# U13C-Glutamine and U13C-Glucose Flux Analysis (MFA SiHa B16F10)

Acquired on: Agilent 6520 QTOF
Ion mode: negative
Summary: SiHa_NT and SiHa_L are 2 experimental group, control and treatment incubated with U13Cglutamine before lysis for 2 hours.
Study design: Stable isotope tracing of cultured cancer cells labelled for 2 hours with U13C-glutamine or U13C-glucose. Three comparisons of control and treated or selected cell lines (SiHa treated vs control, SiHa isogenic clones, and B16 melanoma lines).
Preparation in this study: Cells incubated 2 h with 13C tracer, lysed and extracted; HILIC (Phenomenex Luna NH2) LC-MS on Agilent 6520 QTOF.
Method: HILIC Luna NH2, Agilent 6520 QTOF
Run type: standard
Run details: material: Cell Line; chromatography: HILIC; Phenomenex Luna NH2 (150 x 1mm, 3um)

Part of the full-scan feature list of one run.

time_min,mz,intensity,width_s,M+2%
8.05,134.973,1.1e3,13,-
8.05,442.135,1.0e3,33,-
8.05,337.898,9.7e2,24,-
8.05,356.991,9.2e2,7,-
8.07,1030.011,7.8e2,60,-
8.10,234.922,7.9e2,9,-
8.12,253.020,1.2e3,9,-
8.12,334.142,1.0e3,68,-
8.15,465.165,1.7e3,9,-
8.15,967.998,1.1e3,75,-
8.17,327.027,8.5e2,39,-
8.18,254.904,8.7e2,27,-
8.20,209.067,9.7e2,51,-
8.20,391.016,8.4e2,11,-
8.20,352.855,8.3e2,45,-
8.22,291.102,8.6e2,29,-
8.23,334.141,1.1e3,25,-
8.25,310.900,7.6e2,47,-
8.27,304.059,7.9e2,8,-
8.30,286.099,8.9e2,17,-
8.30,335.900,8.5e2,13,-
8.30,263.050,7.8e2,9,-
8.30,234.924,7.7e2,9,-
8.35,115.075,9.3e2,16,-
8.37,233.046,1.9e3,31,-
8.37,195.008,1.4e3,11,-
8.37,253.021,1.1e3,9,-
8.40,156.948,1.4e3,18,-
8.42,192.068,1.2e3,36,-
8.43,325.033,1.3e3,10,-
8.45,253.017,1.1e3,21,-
8.52,939.999,9.5e2,19,-
8.52,1000.923,8.5e2,32,-
8.53,285.044,9.6e2,11,-
8.53,388.814,8.4e2,88,-
8.55,128.034,1.8e3,16,-
8.57,152.936,8.0e2,11,-
8.58,172.024,1.8e3,20,-
8.58,312.906,1.3e3,9,-
8.60,369.240,8.0e2,26,-
8.62,325.029,1.8e3,103,-
8.62,345.094,1.2e3,36,-
8.63,367.243,1.8e3,29,-
8.63,330.918,1.3e3,18,-
8.63,327.027,9.2e2,10,-
8.63,257.924,8.6e2,16,-
8.63,156.944,7.6e2,4,-
8.65,261.057,1.6e3,42,-
8.65,288.066,1.0e3,29,-
8.67,312.908,1.3e3,17,-
8.67,635.208,1.1e3,42,-
8.68,443.131,2.0e3,67,-
8.68,329.091,9.9e2,15,-
8.70,274.052,1.2e3,33,-
8.70,519.113,8.8e2,31,-
8.72,442.134,1.5e3,55,-
8.72,232.995,1.0e3,11,-
8.73,245.042,1.3e3,46,-
8.75,245.045,1.1e3,9,-
8.77,465.165,1.6e3,26,-
8.77,1030.013,1.0e3,35,-
8.77,152.939,8.3e2,8,-
8.78,466.167,8.5e2,15,-
8.82,386.815,7.6e2,38,-
8.83,326.030,1.3e3,56,-
8.83,327.026,1.1e3,10,-
8.83,266.150,8.0e2,22,-
8.87,253.015,9.5e2,5,-
8.88,291.100,8.9e2,29,-
8.98,233.044,1.6e3,20,-
8.98,304.056,9.7e2,24,-
9.05,345.088,8.4e2,15,-
9.07,1176.236,1.2e3,7,-
9.07,318.150,9.0e2,25,-
9.07,290.062,8.1e2,64,-
9.10,270.974,9.2e2,17,-
9.10,256.236,8.5e2,67,-
9.12,263.004,1.3e3,43,-
9.13,162.077,8.3e2,11,-
9.15,286.102,8.8e2,98,-
9.15,266.149,8.5e2,17,-
9.20,258.920,1.7e3,49,-
9.22,241.012,1.3e3,18,-
9.22,186.972,9.3e2,49,-
9.23,274.056,1.1e3,8,-
9.27,334.143,9.6e2,42,-
9.27,137.035,9.0e2,34,-
9.27,327.031,8.6e2,18,-
9.28,465.160,1.3e3,12,-
9.28,285.044,1.2e3,19,-
9.28,134.972,9.9e2,60,-
9.28,162.075,7.7e2,18,-
9.32,291.100,9.4e2,12,-
9.33,253.020,1.2e3,32,-
9.37,465.167,1.5e3,12,-
9.38,212.077,7.9e2,24,-
9.42,176.982,1.6e3,58,-
9.43,115.076,8.7e2,27,-
9.43,291.097,7.9e2,8,-
9.47,289.064,1.5e3,10,-
